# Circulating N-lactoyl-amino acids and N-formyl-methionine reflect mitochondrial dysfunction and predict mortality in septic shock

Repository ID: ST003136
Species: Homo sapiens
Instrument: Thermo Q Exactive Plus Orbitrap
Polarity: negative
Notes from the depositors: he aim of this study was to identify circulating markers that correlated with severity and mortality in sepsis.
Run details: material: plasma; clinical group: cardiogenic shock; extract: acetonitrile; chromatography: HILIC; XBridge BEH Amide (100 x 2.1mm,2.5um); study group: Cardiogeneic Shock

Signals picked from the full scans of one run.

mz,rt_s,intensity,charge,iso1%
200.986,475,1.1e5,-,-
380.935,475,7.2e4,-,-
200.955,475,6.4e4,-,-
298.932,476,1.5e5,-,-
118.952,476,5.3e4,-,-
276.950,476,4.8e4,-,-
116.929,478,8.1e5,-,-
278.932,478,4.0e4,-,-
187.120,480,1.5e5,-,-
278.001,480,4.4e4,-,-
213.086,482,1.3e5,-,-
375.067,483,1.4e5,-,-
359.093,483,6.2e4,-,-
419.114,483,5.1e4,-,-
397.048,483,4.7e4,-,-
305.048,484,3.1e5,-,-
271.082,484,2.4e5,1,8
277.090,484,1.9e5,-,-
337.111,484,1.7e5,1,10
327.176,484,1.1e5,-,-
391.041,484,6.7e4,-,-
413.023,484,5.1e4,-,-
235.079,484,3.9e4,-,-
285.155,484,3.9e4,-,-
353.085,484,3.9e4,-,-
317.083,484,3.8e4,-,-
211.060,484,3.2e4,-,-
385.172,484,3.2e4,-,-
195.086,485,3.1e5,1,9
369.198,485,2.8e5,1,15
174.102,485,7.9e4,-,-
251.042,485,6.2e4,-,-
178.059,485,6.1e4,-,-
171.075,485,5.9e4,-,-
309.037,485,4.4e4,-,-
521.328,485,4.3e4,-,-
95.981,485,4.1e4,-,-
299.074,485,3.9e4,-,-
231.063,485,3.8e4,-,-
306.047,485,3.6e4,-,-
293.064,486,3.4e5,1,9
347.216,486,1.3e5,-,-
451.202,486,7.1e4,-,-
156.078,486,6.9e4,-,-
467.175,486,5.9e4,-,-
489.157,486,5.1e4,-,-
445.193,486,3.5e4,-,-
178.072,486,3.3e4,-,-
118.051,488,8.0e4,-,-
145.091,488,5.9e4,-,-
238.093,488,4.3e4,-,-
487.178,488,3.5e4,-,-
132.080,488,3.5e4,-,-
221.031,488,3.3e4,-,-
145.062,489,2.7e5,-,-
341.192,489,1.9e5,1,11
107.046,489,1.4e5,-,-
104.036,489,1.2e5,-,-
189.125,489,5.2e4,-,-
461.152,489,4.9e4,-,-
197.093,489,4.7e4,-,-
115.921,489,4.1e4,-,-
154.062,490,5.9e5,1,8
299.170,490,8.9e4,-,-
331.100,490,6.1e4,-,-
423.195,490,5.1e4,-,-
361.111,490,4.5e4,-,-
139.026,490,4.0e4,-,-
230.076,490,3.6e4,-,-
146.102,491,8.6e5,1,3
319.064,491,8.4e5,1,11
265.057,491,2.2e5,-,-
159.114,491,2.1e5,-,-
313.090,491,1.0e5,-,-
131.035,491,8.4e4,-,-
325.162,491,5.3e4,-,-
114.936,491,5.1e4,-,-
397.041,491,4.6e4,-,-
241.086,491,4.4e4,-,-
120.057,491,4.0e4,-,-
281.031,491,3.5e4,-,-
349.097,491,3.4e4,-,-
331.182,491,3.3e4,-,-
227.101,493,2.5e5,1,10
185.091,493,2.0e5,-,-
293.176,493,1.7e5,1,21
313.186,493,1.7e5,1,14
267.094,493,1.0e5,-,-
72.993,493,9.7e4,-,-
171.066,493,5.0e4,-,-
385.017,493,4.6e4,-,-
309.105,493,4.2e4,-,-
243.075,494,4.8e4,-,-
145.092,495,1.1e5,-,-
347.060,495,8.1e4,-,-
229.081,495,5.3e4,-,-
203.057,495,3.2e4,-,-
253.078,495,3.2e4,-,-
165.019,496,2.2e5,1,11
333.066,497,3.2e4,-,-
191.012,510,7.7e4,-,-
286.974,511,5.8e4,-,-
198.918,514,4.3e4,-,-
216.929,515,1.4e5,-,-
302.948,515,3.5e4,-,-
177.040,516,4.2e4,-,-
344.959,516,3.8e4,-,-
191.108,518,4.4e4,-,-
191.011,519,9.8e4,-,-
314.906,520,4.0e4,-,-
78.959,521,5.8e5,-,-
191.013,524,1.1e5,-,-
238.870,529,5.3e4,-,-
191.011,530,1.3e5,-,-
190.933,534,3.5e4,-,-
242.873,534,3.2e4,-,-
583.913,535,5.6e4,-,-
343.967,538,4.4e4,-,-
465.991,539,6.4e4,-,-
561.931,539,4.5e4,-,-
343.004,541,1.1e5,-,-
590.005,541,3.6e4,-,-
294.994,543,1.6e5,-,-
112.040,544,6.3e4,-,-
105.047,544,6.0e4,-,-
88.988,546,4.0e5,-,-
463.954,546,1.8e5,1,16
461.965,546,1.0e5,-,-
485.936,546,8.1e4,-,-
234.872,546,4.4e4,-,-
293.998,546,4.3e4,-,-
191.032,546,4.2e4,-,-
190.036,547,3.7e5,1,9
425.998,547,2.1e5,1,18
191.027,547,9.8e4,-,-
710.979,547,5.6e4,-,-
688.997,547,5.4e4,1,31
343.987,548,3.6e5,-,-
190.930,548,3.4e4,-,-
372.971,549,3.8e4,-,-
91.030,551,2.1e5,-,-
200.986,551,1.9e5,-,-
273.891,551,9.1e4,-,-
344.013,551,8.3e4,-,-
543.968,551,4.8e4,-,-
240.871,552,7.4e4,-,-
477.939,555,3.2e4,-,-
190.932,557,4.0e4,-,-
300.005,558,5.7e4,-,-
288.950,558,3.7e4,-,-
239.872,558,3.6e4,-,-
191.012,560,1.1e5,-,-
343.978,560,1.1e5,-,-
508.001,560,7.7e4,-,-
237.871,560,5.4e4,-,-
90.028,560,4.6e4,-,-
567.939,560,4.5e4,-,-
91.030,561,2.0e5,-,-
191.011,562,1.0e5,-,-
74.025,562,7.4e4,-,-
191.108,572,3.5e4,-,-
176.936,574,5.2e4,-,-
91.030,581,2.1e5,-,-
198.984,589,3.9e4,-,-
191.013,598,5.2e4,-,-
122.025,600,6.4e4,-,-
328.984,601,6.9e4,-,-
282.958,602,1.9e5,-,-
380.935,609,5.6e4,-,-
298.932,613,1.2e5,-,-
256.950,614,6.6e4,-,-
278.932,633,5.8e4,-,-
345.016,637,4.6e4,-,-
247.990,643,4.4e4,-,-
360.935,650,4.3e4,-,-
223.020,656,1.8e5,-,-
364.961,660,8.6e4,-,-
336.888,664,3.2e4,-,-
91.030,666,1.6e5,-,-
122.025,666,5.8e4,-,-
119.035,673,6.5e5,-,-
194.947,674,1.1e5,-,-
178.973,677,6.1e5,-,-
91.030,679,1.5e5,-,-
191.012,679,4.0e4,-,-
174.947,681,5.2e5,-,-
276.895,682,4.4e4,-,-
74.025,690,7.9e4,-,-
122.025,691,6.0e4,-,-
92.035,692,8.0e5,-,-
312.891,701,4.7e4,-,-
350.861,704,5.8e4,-,-
254.914,708,3.7e4,-,-
91.030,713,1.4e5,-,-
305.023,716,8.4e4,-,-
246.950,717,6.5e4,-,-
78.959,718,4.1e5,-,-
252.924,739,1.8e5,-,-
330.902,739,4.7e4,-,-
234.914,741,1.0e5,-,-
191.012,741,4.1e4,-,-
92.975,741,3.4e4,-,-
118.918,743,4.2e4,-,-
173.958,755,4.5e5,-,-
91.030,755,1.2e5,-,-
91.030,762,1.2e5,-,-
344.006,808,8.9e4,-,-
273.891,808,7.3e4,-,-
91.030,809,1.3e5,-,-
172.950,809,3.9e4,-,-
130.061,822,4.6e4,-,-
91.030,824,1.3e5,-,-
172.951,824,4.0e4,-,-
234.976,828,2.5e5,1,5
236.971,833,7.0e4,-,-
173.958,836,6.9e5,-,-
293.176,847,4.4e5,1,17
467.141,847,7.5e4,1,28
91.030,849,2.4e5,-,-
220.971,850,1.3e5,-,-
222.968,851,5.5e4,-,-
265.148,853,1.9e5,-,-
122.025,853,7.4e4,-,-
297.153,853,7.2e4,-,-
269.213,853,3.3e4,-,-
325.185,854,2.1e5,-,-
311.169,854,2.0e5,-,-
227.202,854,1.1e5,-,-
241.218,854,8.3e4,-,-
299.259,854,4.9e4,-,-
246.958,854,4.8e4,-,-
297.244,854,4.5e4,-,-
271.228,854,3.9e4,-,-
91.030,855,4.5e5,-,-
106.041,855,1.6e5,-,-
120.057,855,1.0e5,-,-
339.200,855,1.0e5,-,-
281.249,855,8.8e4,-,-
116.025,855,8.1e4,-,-
269.249,855,5.5e4,-,-
229.002,855,5.0e4,-,-
118.041,857,1.6e5,-,-
352.213,857,1.3e5,1,23
130.041,857,1.2e5,-,-
144.057,857,7.9e4,-,-
132.057,857,7.4e4,-,-
235.122,857,6.5e4,-,-
221.155,857,3.7e4,-,-
181.052,857,3.4e4,-,-
117.046,857,3.3e4,-,-
142.041,858,8.5e4,-,-
156.057,858,4.1e4,-,-
292.192,858,4.1e4,-,-
227.005,860,6.9e5,-,-
304.928,860,1.8e5,-,-
244.961,860,1.6e5,-,-
228.005,860,6.1e4,-,-
214.969,862,4.8e4,-,-
196.984,862,4.3e4,-,-
174.955,863,5.9e5,-,-
233.978,863,1.2e5,1,23
294.943,863,4.0e4,-,-
391.289,864,1.1e5,1,19
226.951,864,6.1e4,-,-
167.983,866,1.2e5,-,-
285.990,866,8.6e4,-,-
105.047,866,3.2e4,-,-
168.981,867,7.8e4,-,-
292.946,868,3.1e5,-,-
286.974,868,4.2e4,-,-
328.984,868,3.8e4,-,-
234.922,869,1.1e5,-,-
336.964,869,8.0e4,-,-
262.955,869,6.9e4,-,-
293.945,869,5.1e4,-,-
330.990,869,4.5e4,-,-
246.981,871,1.5e5,-,-
329.031,871,6.4e4,-,-
189.089,871,4.0e4,-,-
305.927,871,4.0e4,-,-
358.947,871,3.2e4,-,-
181.010,872,3.8e5,1,4
257.016,872,9.1e4,-,-
74.025,872,6.0e4,-,-
351.012,872,3.4e4,-,-
164.012,873,4.6e4,-,-
270.943,875,3.9e4,-,-
174.962,881,1.4e5,-,-
252.979,881,6.7e4,-,-
287.912,881,4.8e4,-,-
184.995,882,6.1e4,-,-
364.889,882,5.5e4,-,-
172.952,882,5.3e4,-,-
374.895,882,3.3e4,-,-
334.939,884,8.2e4,1,19
374.328,884,7.7e4,-,-
270.935,884,5.5e4,-,-
178.984,884,4.6e4,-,-
292.892,885,3.3e5,-,-
370.869,885,9.5e4,-,-
313.053,885,9.2e4,1,20
175.954,885,4.1e4,-,-
316.980,885,3.8e4,-,-
316.928,885,3.7e4,-,-
248.987,886,1.0e5,-,-
74.025,886,5.8e4,-,-
381.977,886,4.2e4,-,-
172.950,888,6.4e4,-,-
254.961,889,3.4e5,-,-
256.961,889,2.1e5,-,-
197.994,889,1.3e5,-,-
337.898,889,1.2e5,-,-
348.935,889,7.5e4,1,31
312.899,889,7.2e4,-,-
293.891,889,6.9e4,-,-
314.929,889,6.8e4,-,-
268.998,889,3.8e4,-,-
310.902,890,5.0e5,-,-
286.912,890,3.1e5,-,-
233.924,890,1.7e5,-,-
311.902,890,1.1e5,-,-
198.991,890,9.7e4,-,-
240.871,890,7.3e4,-,-
396.865,890,5.4e4,-,-
238.870,890,5.3e4,-,-
294.889,890,5.2e4,-,-
234.872,890,4.9e4,-,-
237.871,890,4.8e4,-,-
242.873,890,4.0e4,-,-
288.909,893,1.4e5,-,-
414.876,893,4.9e4,1,32
418.902,894,1.4e5,1,25
155.947,894,1.2e5,1,15
338.895,894,7.0e4,-,-
474.843,894,5.5e4,-,-
278.997,894,4.7e4,-,-
255.960,894,3.6e4,-,-
156.944,895,8.6e4,-,-
417.906,895,3.7e4,-,-
74.025,898,6.3e4,-,-
276.943,898,6.2e4,-,-
82.954,899,7.7e4,-,-
172.966,901,4.9e4,-,-
440.885,902,4.4e4,-,-
74.025,907,6.4e4,-,-
74.025,916,7.2e4,-,-
